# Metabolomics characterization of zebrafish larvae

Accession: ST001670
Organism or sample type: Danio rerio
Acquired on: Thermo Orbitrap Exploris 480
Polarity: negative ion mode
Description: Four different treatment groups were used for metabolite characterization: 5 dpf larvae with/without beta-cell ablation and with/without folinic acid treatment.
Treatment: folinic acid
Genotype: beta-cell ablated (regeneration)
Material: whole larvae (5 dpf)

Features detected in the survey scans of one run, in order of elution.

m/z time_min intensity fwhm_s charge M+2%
88.004 6.53 3.7e5 10 - -
295.049 6.53 2.2e5 7 - -
274.950 6.53 1.4e5 9 - -
268.077 6.53 9.1e4 8 - -
174.017 6.55 6.2e5 8 - -
228.009 6.55 8.3e4 8 - -
294.064 6.55 8.3e4 5 - -
186.019 6.55 6.1e4 6 - -
218.030 6.56 1.5e5 6 - -
286.087 6.56 6.1e4 6 - -
142.999 6.57 3.7e5 9 - -
290.945 6.57 3.5e5 8 1 -
133.016 6.57 3.5e5 6 - -
271.106 6.57 2.4e5 7 - -
376.122 6.57 2.1e5 9 - -
160.044 6.57 1.8e5 5 - -
244.130 6.57 1.6e5 10 - -
236.005 6.57 9.2e4 7 - -
301.092 6.57 7.7e4 5 - -
314.063 6.57 6.1e4 8 - -
93.009 6.58 3.7e5 12 - -
217.119 6.58 2.3e5 7 1 -
123.902 6.58 1.8e5 16 - -
151.039 6.58 1.6e5 7 - -
758.208 6.58 9.6e4 4 - -
392.183 6.58 6.3e4 5 - -
387.113 6.59 3.5e5 6 1 -
226.012 6.59 2.3e5 8 - -
355.162 6.59 2.1e5 5 1 -
254.015 6.59 2.0e5 12 - -
258.071 6.59 1.3e5 5 - -
179.034 6.59 6.5e4 15 - -
300.077 6.59 6.4e4 7 - -
112.988 6.59 6.0e4 10 - -
152.124 6.60 1.2e5 7 - -
233.093 6.60 1.2e5 6 - -
281.114 6.60 7.0e4 6 - -
210.088 6.61 3.9e5 7 1 -
125.900 6.61 8.7e4 19 - -
112.986 6.62 3.5e5 49 - -
304.034 6.62 7.3e4 7 - -
273.109 6.64 4.4e5 6 1 -
139.026 6.64 4.2e5 14 1 -
357.082 6.64 1.4e5 11 - -
159.030 6.64 8.7e4 14 - -
179.039 6.65 1.9e5 38 - -
271.070 6.65 1.1e5 7 - -
358.119 6.65 9.7e4 9 - -
285.086 6.65 6.7e4 7 - -
400.115 6.65 6.3e4 4 - -
183.029 6.66 9.4e4 9 - -
204.080 6.66 7.2e4 7 - -
173.057 6.67 1.2e5 6 - -
304.066 6.67 1.1e5 9 - -
473.165 6.68 6.8e5 5 1 -
415.123 6.68 4.1e5 7 1 -
290.020 6.68 2.1e5 6 1 -
201.004 6.68 2.1e5 17 - -
299.072 6.68 1.8e5 8 - -
154.026 6.68 1.2e5 5 - -
344.040 6.68 9.7e4 6 - -
441.100 6.68 9.1e4 8 - -
216.114 6.68 8.4e4 6 - -
96.020 6.68 7.8e4 11 - -
144.923 6.68 7.4e4 16 - -
307.067 6.68 6.7e4 7 - -
197.032 6.68 6.5e4 5 - -
217.083 6.68 5.9e4 3 - -
237.076 6.69 2.2e5 7 - -
419.118 6.69 1.4e5 6 - -
91.004 6.69 1.1e5 33 - -
318.082 6.69 1.1e5 7 - -
462.151 6.69 8.0e4 6 - -
88.004 6.70 4.0e5 12 - -
243.068 6.70 2.9e5 5 - -
272.056 6.70 2.0e5 7 - -
495.147 6.70 1.7e5 6 1 -
188.972 6.70 1.2e5 19 - -
157.014 6.70 1.2e5 12 - -
103.004 6.70 9.9e4 14 - -
294.038 6.70 8.4e4 10 - -
302.107 6.70 7.9e4 8 - -
274.053 6.70 7.9e4 5 - -
172.070 6.72 2.8e5 6 - -
232.059 6.72 2.3e5 6 - -
159.066 6.72 2.0e5 7 - -
174.099 6.72 2.0e5 7 - -
171.066 6.72 1.5e5 22 - -
152.060 6.72 1.3e5 4 - -
173.082 6.72 1.2e5 5 - -
190.081 6.72 1.2e5 6 - -
417.139 6.72 1.1e5 4 - -
386.121 6.72 1.1e5 7 - -
423.140 6.72 1.1e5 5 - -
714.191 6.72 1.0e5 5 - -
165.068 6.72 8.6e4 6 - -
351.133 6.72 7.9e4 6 1 -
98.079 6.72 6.9e4 5 - -
260.104 6.72 6.1e4 5 - -
146.046 6.73 2.7e5 5 - -
260.060 6.73 2.1e5 8 - -
225.057 6.73 8.2e4 6 - -
147.045 6.74 6.1e5 7 1 -
195.992 6.74 2.1e5 5 - -
305.045 6.74 1.5e5 11 - -
223.002 6.74 1.4e5 30 - -
100.934 6.74 1.3e5 16 - -
246.075 6.74 1.2e5 9 - -
248.060 6.74 9.8e4 6 - -
517.205 6.75 3.0e5 5 1 -
164.063 6.75 1.3e5 9 - -
226.115 6.75 7.0e4 12 - -
172.994 6.75 6.9e4 20 - -
235.076 6.75 6.8e4 5 - -
203.093 6.75 6.6e4 8 - -
152.002 6.75 6.2e4 5 - -
344.146 6.75 6.1e4 5 - -
191.020 6.76 4.2e5 16 - -
147.030 6.76 4.1e5 12 - -
301.098 6.76 2.8e5 5 - -
194.906 6.76 2.7e5 6 - -
502.156 6.76 2.1e5 5 - -
169.081 6.76 2.1e5 8 - -
254.100 6.76 1.9e5 5 - -
163.025 6.76 1.8e5 12 - -
242.078 6.76 1.8e5 7 - -
328.188 6.76 1.5e5 9 - -
201.077 6.76 1.5e5 7 - -
314.019 6.76 9.9e4 6 - -
227.961 6.76 8.1e4 4 - -
236.953 6.76 7.4e4 7 - -
320.063 6.76 6.7e4 5 - -
208.935 6.77 1.9e5 5 - -
317.148 6.77 1.8e5 5 - -
178.053 6.77 1.7e5 12 - -
219.015 6.77 1.6e5 22 - -
202.091 6.77 6.8e4 21 - -
162.023 6.77 6.3e4 9 - -
116.929 6.78 3.7e5 20 - -
242.034 6.78 1.5e5 4 - -
171.030 6.78 1.1e5 15 - -
250.112 6.78 9.3e4 5 - -
210.932 6.78 7.6e4 4 - -
227.140 6.79 6.0e5 12 1 -
108.029 6.79 2.7e5 7 - -
196.064 6.79 2.7e5 13 - -
233.078 6.79 2.3e5 8 - -
172.958 6.79 1.8e5 7 - -
105.019 6.79 1.6e5 14 - -
137.105 6.79 1.6e5 5 - -
195.075 6.79 1.3e5 6 - -
317.092 6.79 1.3e5 5 - -
231.135 6.79 1.2e5 7 - -
255.084 6.79 1.0e5 5 - -
280.086 6.79 9.3e4 6 - -
279.076 6.79 8.1e4 3 - -
294.110 6.79 7.7e4 5 - -
305.081 6.79 6.9e4 3 - -
196.994 6.79 6.4e4 10 - -
269.055 6.81 5.7e5 4 1 35
283.164 6.81 5.4e5 5 1 -
105.038 6.81 3.7e5 3 - -
212.090 6.81 3.3e5 6 1 -
158.082 6.81 2.9e5 6 - -
268.122 6.81 2.5e5 5 - -
297.090 6.81 1.6e5 5 - -
149.028 6.81 1.4e5 4 - -
224.023 6.81 1.2e5 5 - -
203.067 6.81 1.2e5 4 - -
359.150 6.81 9.4e4 3 - -
261.182 6.81 9.1e4 5 - -
404.107 6.81 8.7e4 4 - -
324.059 6.81 8.5e4 4 - -
188.056 6.81 6.6e4 7 - -
379.100 6.81 5.9e4 3 - -
152.986 6.82 4.9e5 4 - -
346.066 6.82 3.4e5 9 1 -
187.072 6.82 2.4e5 4 - -
254.089 6.82 1.5e5 5 - -
288.076 6.82 1.3e5 8 - -
196.090 6.82 8.3e4 4 - -
241.012 6.82 7.7e4 5 - -
343.172 6.82 6.8e4 5 - -
143.046 6.82 6.6e4 5 - -
313.043 6.83 5.8e5 6 - -
266.946 6.83 2.2e5 9 - -
318.060 6.83 1.9e5 7 - -
282.941 6.83 1.5e5 6 - -
320.098 6.83 1.3e5 7 - -
364.092 6.83 1.0e5 6 - -
274.061 6.83 9.9e4 7 - -
262.998 6.83 7.4e4 6 - -
258.083 6.83 6.9e4 7 - -
166.002 6.84 1.2e5 7 - -
194.013 6.84 1.1e5 6 - -
147.019 6.84 9.0e4 10 - -
202.066 6.84 6.7e4 5 - -
135.043 6.84 6.1e4 14 - -
103.015 6.85 1.4e5 57 - -
124.015 6.85 1.1e5 3 - -
423.686 6.85 7.7e4 5 2 -
104.043 6.86 2.2e5 51 - -
122.000 6.86 1.0e5 7 - -
333.034 6.86 8.3e4 5 - -
376.122 6.86 6.9e4 5 - -
426.109 6.87 2.7e5 6 1 -
183.016 6.87 1.9e5 9 - -
334.042 6.87 1.5e5 7 - -
381.124 6.87 1.3e5 7 - -
528.755 6.87 9.6e4 12 - -
425.059 6.87 8.5e4 7 - -
369.033 6.87 7.4e4 7 - -
273.109 6.87 6.4e4 3 - -
314.046 6.87 5.9e4 7 - -
357.031 6.88 5.8e5 5 1 -
168.018 6.88 5.0e5 7 1 -
217.119 6.88 1.4e5 13 - -
359.048 6.88 1.2e5 9 - -
124.015 6.88 1.0e5 3 - -
455.129 6.88 9.1e4 3 - -
235.009 6.88 8.6e4 5 - -
353.056 6.88 6.9e4 9 - -
521.747 6.90 1.9e5 7 2 -
424.122 6.90 1.3e5 5 - -
286.098 6.90 1.1e5 5 - -
450.113 6.90 8.8e4 5 - -
249.024 6.90 8.1e4 5 - -
187.109 6.92 3.0e5 9 - -
369.069 6.92 2.9e5 8 1 -
289.061 6.92 1.9e5 4 - -
123.037 6.92 1.4e5 4 - -
311.043 6.92 1.0e5 2 - -
179.029 6.92 9.2e4 6 - -
537.097 6.92 6.2e4 5 - -
272.099 6.92 6.0e4 7 - -
117.019 6.93 6.8e5 7 1 25
76.040 6.93 4.9e5 6 - -
210.089 6.93 3.5e5 4 - -
201.125 6.93 2.8e5 11 - -
317.073 6.93 2.2e5 9 - -
103.022 6.93 1.6e5 6 - -
220.958 6.93 1.5e5 4 - -
274.109 6.93 7.6e4 3 - -
303.059 6.93 6.9e4 3 - -
301.098 6.93 6.5e4 3 - -
333.117 6.94 3.0e5 5 - -
420.102 6.94 2.2e5 8 - -
473.261 6.94 2.0e5 5 - -
253.111 6.94 1.3e5 5 - -
375.117 6.94 1.1e5 7 - -
121.038 6.94 9.1e4 4 - -
429.236 6.95 4.2e5 5 1 -
386.083 6.95 1.7e5 5 - -
129.056 6.95 9.7e4 40 - -
127.001 6.96 2.8e5 46 - -
496.228 6.96 1.3e5 5 - -
459.246 6.96 9.1e4 5 - -
349.149 6.96 6.9e4 3 - -
388.100 6.96 6.6e4 5 - -
415.135 6.97 5.3e5 4 1 -
295.998 6.97 5.0e5 5 1 -
318.113 6.97 2.3e5 3 - -
242.078 6.97 1.8e5 4 - -
572.273 6.97 1.3e5 9 1 -
471.136 6.97 1.2e5 4 - -
354.062 6.97 1.2e5 5 - -
175.063 6.97 8.8e4 7 - -
111.020 6.97 6.5e4 28 - -
449.154 6.99 7.0e5 4 1 -
110.072 6.99 4.4e5 6 - -
208.048 6.99 3.7e5 6 - -
332.110 6.99 3.2e5 7 - -
278.076 6.99 2.4e5 5 - -
264.060 6.99 2.1e5 5 - -
208.077 6.99 1.8e5 4 - -
178.062 6.99 1.2e5 9 - -
338.085 6.99 1.2e5 5 - -
195.066 6.99 8.2e4 4 - -
367.106 6.99 7.9e4 5 - -
71.014 6.99 6.8e4 5 - -
372.214 6.99 6.3e4 10 - -
236.079 7.00 4.2e5 5 - -
162.042 7.00 2.8e5 5 - -
176.058 7.00 2.2e5 5 - -
290.020 7.00 1.3e5 4 - -
166.073 7.00 1.2e5 3 - -
253.071 7.00 1.0e5 4 - -
230.047 7.00 9.8e4 4 - -
376.122 7.00 9.4e4 8 - -
216.031 7.00 7.5e4 4 - -
259.069 7.00 7.1e4 5 - -
278.063 7.00 6.9e4 3 - -
387.145 7.00 6.4e4 5 - -
115.004 7.01 3.5e5 5 - -
206.032 7.01 3.3e5 5 - -
244.032 7.01 6.2e4 5 - -
245.043 7.02 7.1e5 5 - -
119.017 7.02 1.7e5 5 - -
100.040 7.02 1.4e5 5 - -
251.063 7.02 1.1e5 5 - -
151.061 7.02 9.3e4 6 - -
265.965 7.02 8.6e4 3 - -
154.058 7.03 2.5e5 7 - -
139.043 7.03 1.1e5 8 - -
173.046 7.03 8.3e4 9 - -
162.077 7.04 7.0e5 5 - -
159.078 7.04 5.4e5 4 - -
141.017 7.04 3.9e5 20 - -
201.026 7.04 3.5e5 24 - -
265.123 7.04 3.2e5 5 - -
414.109 7.04 3.0e5 9 - -
339.093 7.04 2.9e5 9 - -
347.079 7.04 1.5e5 7 - -
187.010 7.04 1.3e5 40 - -
371.084 7.04 1.2e5 3 - -
102.056 7.04 1.0e5 4 - -
271.044 7.04 9.3e4 3 - -
146.035 7.04 9.2e4 7 - -
171.103 7.04 8.8e4 20 - -
317.049 7.04 7.4e4 4 - -
203.020 7.05 1.8e5 12 - -
327.156 7.05 1.3e5 3 - -
285.059 7.05 1.2e5 6 - -
235.046 7.05 9.8e4 7 - -
203.046 7.06 4.3e5 10 - -
202.988 7.06 2.8e5 43 - -
178.051 7.06 2.0e5 5 - -
249.059 7.06 8.7e4 7 - -
128.035 7.06 8.0e4 5 - -
341.099 7.06 7.0e4 3 - -
87.009 7.08 1.7e5 11 - -
449.076 7.08 1.3e5 7 - -
182.085 7.08 1.3e5 8 - -
293.114 7.09 3.9e5 7 1 -
298.093 7.09 1.7e5 5 - -
422.118 7.09 1.6e5 5 - -
642.092 7.09 1.5e5 66 - -
399.128 7.10 2.6e5 3 - -
145.051 7.10 1.5e5 9 - -
406.111 7.10 1.2e5 4 - -
282.005 7.10 1.1e5 7 - -
143.071 7.10 1.0e5 18 - -
358.199 7.10 9.3e4 6 - -
202.049 7.10 8.3e4 5 - -
233.030 7.10 6.4e4 6 - -
201.041 7.11 4.7e5 14 - -
276.055 7.11 4.6e5 5 - -
184.010 7.11 4.4e5 33 - -
383.122 7.11 3.2e5 4 - -
181.064 7.11 2.7e5 5 - -
407.119 7.11 2.0e5 7 - -
75.009 7.11 2.0e5 20 - -
245.078 7.11 1.8e5 5 - -
248.054 7.11 1.8e5 5 - -
136.033 7.11 1.4e5 4 - -
338.056 7.11 1.2e5 6 - -
111.009 7.11 9.4e4 6 - -
214.074 7.12 6.9e5 8 - -
99.009 7.12 6.8e5 9 - -
185.046 7.12 6.4e5 9 - -
217.003 7.12 5.5e5 31 - -
295.998 7.12 4.0e5 3 - -
155.035 7.12 3.8e5 8 - -
333.077 7.12 3.7e5 8 - -
403.556 7.12 3.5e5 5 2 -
208.061 7.12 3.2e5 4 - -
262.070 7.12 2.8e5 5 - -
153.019 7.12 2.8e5 8 - -
255.113 7.12 2.5e5 6 - -
332.125 7.12 2.5e5 5 - -
237.091 7.12 2.5e5 7 - -
190.094 7.12 2.3e5 5 - -
275.088 7.12 2.2e5 8 - -
417.079 7.12 2.1e5 3 - -
195.074 7.12 2.0e5 3 - -
127.040 7.12 2.0e5 9 - -
302.981 7.12 2.0e5 5 - -
115.040 7.12 1.8e5 45 - -
382.114 7.12 1.7e5 7 - -
416.109 7.12 1.6e5 13 - -
229.053 7.12 1.5e5 3 - -
157.087 7.12 1.3e5 16 - -
838.175 7.12 1.3e5 5 - -
185.010 7.12 1.3e5 5 - -
258.146 7.12 1.3e5 12 - -
237.103 7.12 1.2e5 4 - -
213.124 7.12 1.1e5 19 - -
213.071 7.12 1.0e5 8 - -
166.995 7.12 1.0e5 45 - -
279.099 7.13 4.6e5 5 - -
641.091 7.13 3.6e5 269 - -
178.066 7.13 3.2e5 3 - -
188.033 7.13 2.2e5 9 - -
134.047 7.13 1.4e5 5 - -
186.008 7.13 8.9e4 20 - -
327.063 7.14 1.9e5 5 - -
97.030 7.14 9.7e4 12 - -
114.020 7.15 4.4e5 3 - -
125.007 7.15 2.2e5 4 - -
643.089 7.15 9.6e4 20 - -
